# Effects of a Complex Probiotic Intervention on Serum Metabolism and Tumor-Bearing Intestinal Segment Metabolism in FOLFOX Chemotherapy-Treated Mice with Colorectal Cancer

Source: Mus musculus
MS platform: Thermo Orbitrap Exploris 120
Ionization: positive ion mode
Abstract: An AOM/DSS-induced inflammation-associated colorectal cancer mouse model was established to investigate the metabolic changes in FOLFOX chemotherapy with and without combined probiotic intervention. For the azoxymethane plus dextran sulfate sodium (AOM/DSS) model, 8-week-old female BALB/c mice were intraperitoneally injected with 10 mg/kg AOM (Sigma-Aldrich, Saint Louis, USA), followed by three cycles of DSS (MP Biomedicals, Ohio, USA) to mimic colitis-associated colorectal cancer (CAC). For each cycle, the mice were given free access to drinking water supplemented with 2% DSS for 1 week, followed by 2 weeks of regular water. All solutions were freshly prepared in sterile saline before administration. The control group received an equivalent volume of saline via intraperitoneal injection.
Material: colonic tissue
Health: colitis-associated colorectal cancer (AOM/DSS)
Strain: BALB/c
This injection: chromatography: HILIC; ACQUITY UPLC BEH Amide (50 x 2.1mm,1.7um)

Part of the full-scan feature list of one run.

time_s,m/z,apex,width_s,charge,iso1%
65,357.278,6.8e5,7,1,29
65,79.452,5.0e5,3,-,-
65,737.990,3.6e5,9,-,-
65,204.097,3.5e5,4,-,-
65,718.021,3.5e5,10,-,-
65,737.104,2.9e5,9,-,-
66,637.369,2.5e5,5,-,-
67,236.113,2.7e6,7,1,9
67,204.086,1.8e6,7,1,8
67,245.076,1.5e6,5,1,12
67,446.053,9.8e5,9,-,-
67,86.060,8.5e5,32,-,-
67,186.076,6.3e5,9,-,-
67,262.103,3.6e5,5,-,-
67,720.019,3.1e5,9,-,-
67,716.024,3.0e5,12,-,-
67,495.063,2.4e5,7,-,-
67,340.047,2.9e6,13,-,-
67,285.047,2.6e6,6,-,-
67,179.040,2.4e6,9,-,-
67,177.043,2.3e6,10,-,-
67,707.075,2.2e6,9,-,-
67,336.053,1.9e6,9,-,-
67,113.034,1.8e6,5,-,-
67,287.044,1.7e6,6,-,-
67,283.050,1.6e6,6,-,-
67,721.054,1.2e6,9,1,7
67,342.044,1.1e6,9,-,-
67,79.230,9.7e5,7,-,-
67,499.057,9.2e5,6,-,-
67,79.008,8.5e5,7,-,-
67,444.056,8.5e5,11,1,21
67,79.452,7.8e5,6,-,-
67,660.063,7.1e5,5,-,-
67,181.037,7.0e5,10,-,-
67,658.066,7.0e5,6,-,-
67,497.060,6.7e5,9,-,-
67,501.054,6.3e5,7,-,-
67,554.056,6.3e5,6,1,54
67,393.050,6.0e5,5,-,-
67,553.058,5.7e5,7,-,-
67,448.050,5.7e5,9,-,-
67,391.053,5.7e5,7,-,-
67,873.074,5.0e5,14,-,-
67,289.041,4.9e5,7,-,-
67,874.072,4.8e5,15,1,83
67,662.060,4.7e5,7,-,-
67,605.063,4.3e5,7,-,-
67,550.062,4.2e5,5,-,-
67,656.069,4.2e5,5,-,-
67,79.674,4.1e5,8,-,-
67,78.786,4.1e5,8,-,-
67,442.059,3.4e5,9,1,20
67,395.047,3.2e5,6,-,-
67,503.051,3.1e5,5,-,-
67,344.041,3.0e5,9,-,-
67,606.062,2.9e5,5,-,-
67,232.044,2.5e5,7,-,-
67,664.057,2.5e5,5,-,-
67,603.066,2.4e5,5,-,-
67,450.047,2.4e5,9,-,-
67,389.056,2.4e5,6,-,-
68,84.081,1.1e6,10,-,-
68,552.059,7.6e5,7,-,-
68,607.059,4.7e5,5,1,38
68,551.061,4.3e5,7,-,-
68,222.097,3.2e5,9,-,-
68,234.108,3.0e5,7,-,-
69,114.066,2.0e6,3,-,-
69,186.149,2.3e5,4,-,-
70,138.043,3.0e6,2,-,-
71,258.095,3.7e5,3,-,-
71,257.113,3.0e5,8,-,-
71,210.134,9.0e5,7,-,-
71,1192.092,8.1e5,10,-,-
71,1190.095,6.9e5,9,1,16
71,442.389,4.5e5,17,-,-
71,567.294,4.4e5,6,1,48
71,274.069,2.8e5,3,-,-
71,466.389,2.4e5,19,-,-
72,551.320,1.5e6,5,1,35
72,311.040,1.1e6,7,1,14
72,154.073,5.2e5,7,-,-
72,768.590,4.8e5,7,1,40
72,496.420,3.5e5,13,-,-
72,200.078,3.5e5,5,-,-
72,1188.095,2.9e5,9,-,-
72,570.457,2.9e5,13,1,43
72,244.079,2.8e5,10,-,-
72,260.053,2.3e5,5,-,-
73,1196.085,8.2e5,10,1,16
73,766.574,4.7e5,7,-,-
73,566.381,3.6e5,15,1,44
73,652.337,3.6e5,5,1,48
73,168.051,2.8e5,4,-,-
73,792.591,2.3e5,15,-,-
73,467.068,2.3e5,3,-,-
73,115.063,4.2e5,7,-,-
73,160.061,4.0e5,7,-,-
73,567.142,3.3e5,5,-,-
73,212.957,3.0e5,7,-,-
73,175.999,2.6e5,7,-,-
73,409.123,2.5e5,5,-,-
73,331.030,2.5e5,6,-,-
73,482.404,2.5e5,36,-,-
73,830.564,2.3e5,6,-,-
74,119.035,2.2e6,8,1,11
74,183.107,1.1e6,8,-,-
74,110.035,6.9e5,7,-,-
74,196.983,5.8e5,6,-,-
74,181.009,4.6e5,7,-,-
74,79.452,4.0e5,3,-,-
74,527.322,3.5e5,6,1,45
74,526.431,3.2e5,62,-,-
74,227.125,2.7e5,4,-,-
74,251.101,2.5e5,5,-,-
74,200.054,2.4e5,5,-,-
75,404.142,2.1e6,6,1,17
75,1194.089,1.1e6,10,-,-
75,1198.082,6.5e5,10,-,-
75,178.072,6.0e5,7,-,-
75,227.970,5.8e5,8,-,-
75,747.609,4.3e5,23,-,-
75,821.069,3.6e5,14,-,-
75,160.024,3.4e5,6,-,-
75,211.996,3.1e5,7,-,-
75,795.608,2.5e5,8,-,-
75,248.124,1.6e6,11,1,11
75,243.944,3.7e5,7,-,-
77,137.088,7.1e5,9,-,-
77,872.076,5.2e5,5,-,-
77,137.006,3.4e5,9,-,-
78,871.076,3.5e5,3,-,-
79,180.032,2.5e6,3,-,-
79,79.452,5.0e5,5,-,-
79,257.062,1.1e6,2,-,-
79,733.996,1.0e6,3,-,-
79,735.993,8.5e5,3,-,-
79,731.999,8.4e5,3,-,-
79,741.098,8.1e5,3,-,-
79,261.088,7.7e5,2,-,-
79,84.081,7.3e5,36,-,-
79,739.101,6.7e5,3,-,-
79,743.095,6.6e5,3,-,-
79,737.990,5.7e5,3,-,-
79,718.021,5.1e5,3,-,-
79,716.024,4.2e5,3,-,-
79,335.221,4.0e5,7,-,-
79,745.091,3.4e5,3,-,-
79,737.103,3.3e5,3,-,-
79,722.016,2.3e5,2,-,-
80,162.066,9.0e5,24,-,-
80,286.080,7.5e5,4,-,-
80,143.082,7.4e5,5,-,-
80,270.105,7.4e5,5,-,-
80,750.542,6.8e5,17,1,44
80,240.095,5.5e5,5,-,-
80,331.205,5.5e5,4,1,28
80,415.208,5.4e5,3,-,-
80,258.108,4.7e5,5,-,-
80,218.113,4.6e5,6,-,-
80,256.069,4.2e5,5,-,-
80,393.224,3.8e5,13,1,28
80,331.030,3.5e5,5,-,-
80,764.522,3.5e5,16,1,48
80,753.560,3.3e5,15,-,-
80,776.556,3.0e5,13,-,-
80,343.295,2.5e5,6,-,-
80,702.540,2.3e5,15,-,-
80,506.420,2.3e5,5,-,-
81,480.404,1.2e6,9,1,34
81,482.422,1.0e6,7,1,33
81,297.126,9.7e5,3,1,18
81,724.527,9.4e5,17,1,48
81,241.129,9.1e5,7,-,-
81,196.983,7.9e5,7,-,-
81,181.009,7.8e5,8,-,-
81,768.552,7.0e5,25,-,-
81,748.527,6.4e5,15,1,47
81,504.404,5.8e5,6,1,37
81,530.287,5.5e5,7,-,-
81,780.551,4.2e5,14,-,-
81,832.583,4.2e5,13,-,-
81,756.552,3.8e5,17,1,49
81,236.018,3.6e5,13,-,-
81,212.957,3.3e5,7,-,-
81,798.539,3.3e5,18,-,-
81,156.984,3.3e5,15,-,-
81,820.525,3.2e5,14,-,-
81,774.542,3.2e5,18,1,53
81,510.355,2.5e5,5,-,-
81,505.037,2.4e5,3,-,-
81,690.293,2.5e5,4,-,-
81,554.287,2.4e5,9,-,-
81,183.101,2.3e5,17,-,-
82,652.337,2.7e6,5,1,37
82,554.255,8.8e5,4,1,26
82,440.373,8.5e5,11,1,28
82,516.299,8.2e5,4,1,27
82,480.277,7.4e5,4,-,-
